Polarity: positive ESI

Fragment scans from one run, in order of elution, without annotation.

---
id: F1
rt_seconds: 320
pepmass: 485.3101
mz: [139.021, 145.049, 157.096, 181.027, 203.050, 245.069, 259.119, 300.013, 327.000, 364.217, 401.385, 405.185, 440.735, 442.268, 467.475, 479.240, 483.234, 485.309]
intensity: [31, 29, 25, 31, 60, 25, 27, 27, 25, 37, 45, 24, 27, 29, 35, 29, 35, 1000]

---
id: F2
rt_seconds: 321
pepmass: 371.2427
mz: [143.104, 168.974, 171.090, 189.113, 227.128, 269.064, 290.152, 298.989, 301.076, 305.134, 307.371, 327.921, 339.760, 348.005, 349.003, 358.011, 369.252, 371.240]
intensity: [188, 151, 167, 151, 253, 199, 151, 177, 167, 145, 151, 156, 161, 194, 306, 393, 204, 1000]

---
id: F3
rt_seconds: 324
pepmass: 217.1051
mz: [125.016, 127.012, 129.979, 135.064, 150.018, 155.929, 171.008, 175.089, 185.094, 210.919, 211.021, 217.104]
intensity: [88, 82, 52, 56, 75, 85, 95, 98, 85, 62, 65, 1000]

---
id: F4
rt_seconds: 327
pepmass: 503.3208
mz: [137.096, 197.046, 217.197, 309.956, 343.261, 359.214, 362.172, 405.156, 410.787, 417.473, 428.814, 447.025, 457.009, 491.801, 498.244, 501.309, 501.341, 503.320]
intensity: [99, 90, 71, 64, 67, 71, 69, 64, 67, 69, 106, 69, 83, 71, 92, 101, 172, 1000]

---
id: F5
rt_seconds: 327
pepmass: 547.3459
mz: [145.112, 220.924, 228.049, 238.132, 241.216, 249.180, 267.088, 277.091, 289.989, 363.042, 374.215, 375.013, 427.178, 457.267, 493.781, 535.998, 545.055, 547.344]
intensity: [112, 55, 95, 78, 57, 62, 55, 55, 64, 55, 55, 57, 55, 59, 69, 64, 62, 1000]

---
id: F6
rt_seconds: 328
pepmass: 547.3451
mz: [170.995, 202.118, 243.152, 265.181, 325.096, 335.185, 386.963, 393.181, 419.231, 461.166, 499.131, 501.143, 510.344, 516.971, 522.778, 528.347, 545.349, 547.345]
intensity: [92, 54, 47, 45, 62, 49, 60, 60, 69, 51, 66, 53, 68, 47, 58, 51, 128, 1000]

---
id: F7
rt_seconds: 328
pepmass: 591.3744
mz: [89.053, 161.098, 237.055, 237.163, 307.224, 346.937, 397.272, 408.681, 451.264, 459.974, 498.207, 514.304, 524.798, 530.170, 548.227, 585.178, 589.364, 591.376]
intensity: [60, 78, 70, 80, 80, 58, 78, 65, 55, 65, 70, 78, 58, 63, 80, 55, 156, 1000]

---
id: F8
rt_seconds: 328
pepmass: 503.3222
mz: [117.011, 149.095, 170.096, 229.083, 251.179, 262.162, 319.049, 322.036, 339.129, 357.217, 384.152, 386.184, 408.985, 415.216, 452.069, 458.160, 488.223, 503.321]
intensity: [73, 82, 82, 85, 70, 70, 76, 110, 73, 91, 70, 128, 73, 94, 79, 70, 73, 1000]

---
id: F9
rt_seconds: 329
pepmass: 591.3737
mz: [139.073, 181.080, 200.108, 210.118, 229.150, 233.028, 394.341, 395.254, 399.239, 429.336, 453.435, 460.085, 473.166, 485.122, 528.331, 549.134, 575.093, 591.369]
intensity: [71, 59, 89, 56, 56, 86, 69, 61, 86, 61, 66, 79, 109, 61, 64, 61, 56, 1000]

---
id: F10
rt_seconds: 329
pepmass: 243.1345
mz: [105.069, 106.991, 136.947, 148.005, 161.060, 184.095, 189.120, 196.117, 212.007, 225.183, 232.113, 243.137]
intensity: [71, 119, 88, 85, 109, 61, 160, 71, 129, 88, 68, 1000]

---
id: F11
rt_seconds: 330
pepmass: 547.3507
mz: [133.098, 189.125, 193.118, 210.118, 227.063, 245.065, 267.055, 284.099, 352.227, 357.228, 360.044, 388.206, 423.270, 431.664, 456.000, 512.090, 533.521, 547.347]
intensity: [77, 77, 87, 101, 70, 77, 94, 97, 81, 77, 77, 77, 77, 74, 87, 81, 101, 1000]

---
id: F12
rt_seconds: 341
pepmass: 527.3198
mz: [87.041, 175.081, 175.099, 192.909, 246.149, 277.938, 333.175, 343.218, 348.165, 360.047, 363.188, 399.162, 415.836, 427.281, 503.580, 525.246, 525.368, 527.325]
intensity: [73, 60, 58, 55, 58, 55, 60, 68, 60, 73, 73, 68, 100, 70, 70, 100, 60, 1000]
